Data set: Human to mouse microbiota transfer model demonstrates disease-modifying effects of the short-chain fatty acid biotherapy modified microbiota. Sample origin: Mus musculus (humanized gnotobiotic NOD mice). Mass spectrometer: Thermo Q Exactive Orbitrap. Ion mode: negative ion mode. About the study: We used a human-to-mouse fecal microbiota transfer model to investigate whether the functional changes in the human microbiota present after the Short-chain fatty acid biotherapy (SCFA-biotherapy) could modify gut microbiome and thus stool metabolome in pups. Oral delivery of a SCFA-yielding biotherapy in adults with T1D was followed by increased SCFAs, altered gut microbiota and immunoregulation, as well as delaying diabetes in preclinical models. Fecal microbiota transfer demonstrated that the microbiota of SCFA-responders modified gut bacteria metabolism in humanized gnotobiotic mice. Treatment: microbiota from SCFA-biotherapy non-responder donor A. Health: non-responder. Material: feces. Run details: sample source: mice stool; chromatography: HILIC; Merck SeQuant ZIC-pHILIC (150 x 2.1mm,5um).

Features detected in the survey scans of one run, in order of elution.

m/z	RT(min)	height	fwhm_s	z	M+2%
272.1133	5.56	2.0e5	47	-	-
131.0711	5.58	1.4e6	56	-	-
223.1085	5.58	4.2e5	34	-	-
299.0752	5.58	3.5e5	29	-	-
315.0712	5.58	2.8e5	36	-	-
353.0868	5.58	2.8e5	55	-	-
116.0715	5.58	2.8e5	117	-	-
287.0562	5.58	2.5e5	30	-	-
143.0347	5.58	2.3e5	13	-	-
127.0763	5.58	2.2e5	11	-	-
198.0769	5.59	8.2e5	95	-	-
260.1136	5.59	7.2e5	70	-	-
183.0659	5.59	3.7e5	15	-	-
193.0169	5.59	3.0e5	11	-	-
239.0923	5.59	2.8e5	36	-	-
267.1232	5.59	2.7e5	50	-	-
218.0466	5.59	2.6e5	30	-	-
232.1140	5.59	2.5e5	7	-	-
288.0554	5.59	2.4e5	6	-	-
487.3066	5.59	2.1e5	9	-	-
205.0713	5.59	2.0e5	8	-	-
237.0403	5.61	1.0e6	75	-	-
210.0768	5.61	6.0e5	79	-	-
259.0824	5.61	4.7e5	78	-	-
245.5642	5.61	4.0e5	5	-	-
373.1618	5.61	2.9e5	7	-	-
285.1464	5.61	2.6e5	5	-	-
569.3033	5.61	2.6e5	12	-	-
249.0421	5.61	2.5e5	23	-	-
268.1184	5.61	2.5e5	14	-	-
272.1611	5.61	2.3e5	8	-	-
317.0865	5.61	2.3e5	5	-	-
383.2062	5.61	2.1e5	5	-	-
609.1447	5.62	2.5e5	19	-	-
455.3520	5.62	2.2e5	8	-	-
190.0539	5.64	6.2e5	74	-	-
207.0859	5.64	4.3e5	53	-	-
137.0605	5.64	3.3e5	60	-	-
285.0976	5.64	3.1e5	57	-	-
359.1235	5.64	3.0e5	10	-	-
